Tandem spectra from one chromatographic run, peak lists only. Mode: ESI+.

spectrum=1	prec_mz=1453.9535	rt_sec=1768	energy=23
m/z,intensité
202.078,1000
228.969,298
895.559,213
507.355,190
1267.060,172
222.944,165
257.266,160
187.030,153

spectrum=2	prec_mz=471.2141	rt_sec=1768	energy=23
m/z,intensité
202.078,1000
471.214,796
151.090,190
203.087,165
226.834,158

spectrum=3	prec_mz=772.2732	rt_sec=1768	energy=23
m/z,intensité
202.078,1000
514.434,190
422.304,182
471.029,170
735.388,168
228.958,163
203.086,151
404.895,150
185.062,143
187.856,141

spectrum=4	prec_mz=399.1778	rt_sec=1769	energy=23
m/z,intensité
399.178,1000
202.078,140
228.965,35
119.967,21

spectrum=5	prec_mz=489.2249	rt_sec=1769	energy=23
m/z,intensité
489.225,1000
202.078,351
74.953,66
219.105,62
413.982,60
172.166,59
190.101,56
192.008,55
420.940,53
61.013,51

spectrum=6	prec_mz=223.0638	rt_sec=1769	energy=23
m/z,intensité
202.078,1000
223.063,809
203.086,192
74.101,156
103.021,137
204.899,129

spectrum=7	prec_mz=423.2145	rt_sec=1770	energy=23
m/z,intensité
423.214,1000
202.089,102
231.976,57
108.057,51
195.769,51
356.442,51
306.248,49
125.122,48
149.112,47

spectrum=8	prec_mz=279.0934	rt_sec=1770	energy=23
m/z,intensité
279.093,1000
228.968,77
223.750,54
216.787,53

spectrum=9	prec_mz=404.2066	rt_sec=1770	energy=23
m/z,intensité
228.970,1000
283.801,899
297.891,854
123.057,801
295.041,768
277.924,752

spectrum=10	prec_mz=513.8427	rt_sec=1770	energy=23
m/z,intensité
202.089,1000
390.255,583
124.856,505
141.178,492
60.023,483
90.906,476
89.903,471
495.914,462
145.895,458
178.958,453

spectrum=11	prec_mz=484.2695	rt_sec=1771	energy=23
m/z,intensité
484.276,1000
277.092,364
156.148,352
259.965,346
59.078,336
82.118,313

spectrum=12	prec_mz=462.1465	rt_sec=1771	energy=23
m/z,intensité
202.089,1000
78.035,520
132.873,496
106.043,489
71.933,447
245.234,437
73.018,426
148.851,399

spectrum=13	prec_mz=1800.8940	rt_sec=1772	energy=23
m/z,intensité
228.961,1000
349.574,922
1302.972,837
360.491,825
153.188,796
454.135,792
200.867,788
197.157,758
177.730,737
154.263,703

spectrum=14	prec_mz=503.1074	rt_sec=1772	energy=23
m/z,intensité
299.062,1000
415.038,876
149.045,465
230.040,315
281.051,305
369.359,298
359.652,296
359.026,296
63.972,276
112.848,276

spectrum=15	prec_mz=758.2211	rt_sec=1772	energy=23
m/z,intensité
299.061,1000
503.108,646
429.089,527
415.036,479
281.051,394
355.070,346
359.029,323
239.095,163
221.085,162
295.103,123

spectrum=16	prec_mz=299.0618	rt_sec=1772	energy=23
m/z,intensité
202.089,1000
225.128,691
193.998,628
197.150,501
130.914,487

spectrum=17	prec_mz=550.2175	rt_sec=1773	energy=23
m/z,intensité
88.979,1000
145.832,957
78.994,938
290.009,898
356.193,832

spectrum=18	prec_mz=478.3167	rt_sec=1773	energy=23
m/z,intensité
228.963,1000
202.089,999
388.325,569
225.045,534
119.929,529

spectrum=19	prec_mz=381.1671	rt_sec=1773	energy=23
m/z,intensité
381.167,1000
228.963,66
200.811,48
50.907,46
139.905,45
172.063,45

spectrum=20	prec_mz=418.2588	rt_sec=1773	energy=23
m/z,intensité
323.851,1000
255.105,988
86.924,987
248.107,968
234.158,944
298.048,826

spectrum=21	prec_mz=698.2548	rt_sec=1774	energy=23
m/z,intensité
549.935,1000
583.486,984
228.971,971
363.414,909
133.152,908
430.865,846
173.835,801

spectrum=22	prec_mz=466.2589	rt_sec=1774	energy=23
m/z,intensité
333.263,1000
368.748,906
381.075,877
94.071,873
71.995,872
235.083,850
78.997,784

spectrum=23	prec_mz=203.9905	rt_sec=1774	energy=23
m/z,intensité
203.991,1000
88.978,198
155.855,128
111.143,126
126.093,121

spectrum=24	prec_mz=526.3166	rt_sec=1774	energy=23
m/z,intensité
228.965,1000
287.309,904
127.047,762
278.312,729
130.996,692

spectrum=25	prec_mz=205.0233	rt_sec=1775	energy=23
m/z,intensité
205.023,1000
88.978,177
52.034,101
60.080,89
109.896,87
147.077,86
60.078,86
70.941,86
100.095,80

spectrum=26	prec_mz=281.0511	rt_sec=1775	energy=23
m/z,intensité
281.051,1000
143.069,487
91.061,471
272.987,447
95.013,425

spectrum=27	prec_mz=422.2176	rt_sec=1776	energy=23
m/z,intensité
228.970,1000
202.089,242
72.006,166
136.874,147
90.104,135

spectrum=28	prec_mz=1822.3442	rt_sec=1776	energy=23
m/z,intensité
202.089,1000
196.373,586
638.020,528
1302.892,520
1671.278,486
347.987,480
554.930,472
208.730,467
223.847,438

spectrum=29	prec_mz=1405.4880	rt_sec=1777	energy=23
m/z,intensité
967.278,1000
639.528,988
909.221,943
355.063,922
805.457,900
429.366,890
193.162,867
288.276,855

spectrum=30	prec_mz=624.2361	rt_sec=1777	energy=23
m/z,intensité
228.965,1000
581.824,817
154.875,678
203.897,678
183.823,640

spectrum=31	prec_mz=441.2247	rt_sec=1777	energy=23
m/z,intensité
441.224,1000
228.962,47
235.741,29
64.024,29
370.938,28
224.757,28

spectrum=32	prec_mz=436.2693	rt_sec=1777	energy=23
m/z,intensité
202.089,1000
107.733,630
125.791,605
57.421,563
143.388,559
177.959,529
96.873,527
98.468,522

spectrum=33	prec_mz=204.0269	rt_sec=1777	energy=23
m/z,intensité
204.027,1000
88.978,162
67.044,101
187.935,95
116.043,88

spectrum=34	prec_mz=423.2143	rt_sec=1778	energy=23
m/z,intensité
51.004,1000
74.044,931
396.051,907
303.201,859

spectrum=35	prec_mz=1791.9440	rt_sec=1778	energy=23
m/z,intensité
228.967,1000
202.089,987
722.343,780
624.316,777
521.077,703
153.288,695
532.613,683
929.033,675
270.693,670
624.810,667

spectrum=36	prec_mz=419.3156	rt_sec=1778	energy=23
m/z,intensité
228.964,1000
200.111,847
103.007,736
85.053,656

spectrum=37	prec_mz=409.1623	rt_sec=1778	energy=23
m/z,intensité
228.971,1000
409.162,902
202.089,411
272.782,267
123.140,224
106.123,215

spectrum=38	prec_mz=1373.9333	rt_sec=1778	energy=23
m/z,intensité
202.089,1000
801.580,619
361.059,547
793.677,545
385.657,508

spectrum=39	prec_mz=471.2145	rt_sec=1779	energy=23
m/z,intensité
471.214,1000
234.017,203
433.979,180
326.056,178
228.962,167
435.171,162
228.977,157
62.966,151
236.959,143

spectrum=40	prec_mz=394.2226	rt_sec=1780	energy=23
m/z,intensité
88.978,1000
125.942,732
110.878,599
53.970,558

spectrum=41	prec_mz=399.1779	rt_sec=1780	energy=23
m/z,intensité
399.177,1000
202.066,45
228.968,40
236.017,25
216.189,23
236.232,23
245.067,21

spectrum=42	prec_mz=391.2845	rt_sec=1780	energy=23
m/z,intensité
228.969,1000
226.085,553
262.735,487
139.090,474

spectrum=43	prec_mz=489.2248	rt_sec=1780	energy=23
m/z,intensité
489.225,1000
123.427,55
140.467,51
104.538,45
61.228,44
53.707,43
167.504,43
93.228,41

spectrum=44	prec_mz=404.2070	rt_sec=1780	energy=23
m/z,intensité
202.089,1000
112.050,655
56.910,621
98.089,584
249.802,580
293.365,535

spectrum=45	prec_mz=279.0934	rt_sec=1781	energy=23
m/z,intensité
279.094,1000
114.138,56
171.887,55
144.071,54
190.114,50

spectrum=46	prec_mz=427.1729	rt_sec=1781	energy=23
m/z,intensité
427.173,1000
282.647,223
63.648,216
236.175,214
57.521,209
130.594,184
102.483,182
101.591,178
191.326,175
167.600,174

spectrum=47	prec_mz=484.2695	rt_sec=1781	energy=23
m/z,intensité
484.277,1000
228.971,470
83.974,357
422.775,329
348.998,315
80.030,299

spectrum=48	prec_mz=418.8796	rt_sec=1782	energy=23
m/z,intensité
202.066,1000
228.968,906
202.089,705
75.056,476
326.987,464
147.071,434
79.110,432
125.905,430
305.313,425
369.318,423

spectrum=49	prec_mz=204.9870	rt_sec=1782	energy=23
m/z,intensité
204.987,1000
86.935,104
88.978,95

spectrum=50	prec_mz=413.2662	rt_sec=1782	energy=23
m/z,intensité
413.265,1000
228.969,229
181.031,196
345.871,155
254.800,146
78.982,141

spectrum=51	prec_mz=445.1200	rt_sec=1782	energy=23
m/z,intensité
202.078,1000
59.048,174
129.038,161
65.026,156

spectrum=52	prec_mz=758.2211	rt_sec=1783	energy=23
m/z,intensité
299.062,1000
429.089,541
503.108,526
415.036,497
355.070,487
202.078,306
281.051,291
359.029,230
239.096,196
221.085,175

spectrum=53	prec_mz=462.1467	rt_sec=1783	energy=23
m/z,intensité
228.961,1000
202.078,749
228.977,210
203.083,185
393.961,167
124.080,156
348.771,153
173.857,150
266.843,138
327.881,121

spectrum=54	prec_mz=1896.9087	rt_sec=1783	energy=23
m/z,intensité
202.078,1000
404.405,216
1746.400,193
989.369,188
1571.308,185
477.513,182
493.273,181
511.127,181
1243.691,177
252.250,176

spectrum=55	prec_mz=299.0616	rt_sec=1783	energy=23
m/z,intensité
202.078,1000
299.063,315
225.127,273
89.023,188
203.084,168
158.198,165
74.061,148

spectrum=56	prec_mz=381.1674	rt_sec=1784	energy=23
m/z,intensité
381.167,1000
202.078,459
228.962,93
53.067,68
247.992,65
176.014,63
78.878,60
252.012,59
137.962,56
174.038,56

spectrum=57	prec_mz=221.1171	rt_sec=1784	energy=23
m/z,intensité
221.117,1000
202.078,230
90.977,176
100.953,43

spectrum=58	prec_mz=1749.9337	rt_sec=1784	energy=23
m/z,intensité
202.078,1000
228.971,295
1615.131,181
704.456,180
466.477,179
908.782,168
1012.616,163
250.022,162
362.867,154
1006.416,149

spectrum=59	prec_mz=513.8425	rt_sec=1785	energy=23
m/z,intensité
202.078,1000
228.969,206
317.972,181
325.180,176
149.179,165
124.168,163
76.941,161
139.931,155
79.982,153
69.091,148

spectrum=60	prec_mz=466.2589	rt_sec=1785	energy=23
m/z,intensité
202.078,1000
53.049,159
148.086,137
108.885,132

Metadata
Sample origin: Homo sapiens
Acquired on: Thermo Orbitrap Exploris 240
Material: cultured fibroblast cells
Treatment: mock infection
Strain: HFF-hTERT fibroblasts
Time: 24 hours post infection
Run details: sample source: Primary human fibroblast cells (HFF); chromatography: Reversed phase; Phenomenex Kinetex C18 (100 x 2.1mm,2.6um)
Study: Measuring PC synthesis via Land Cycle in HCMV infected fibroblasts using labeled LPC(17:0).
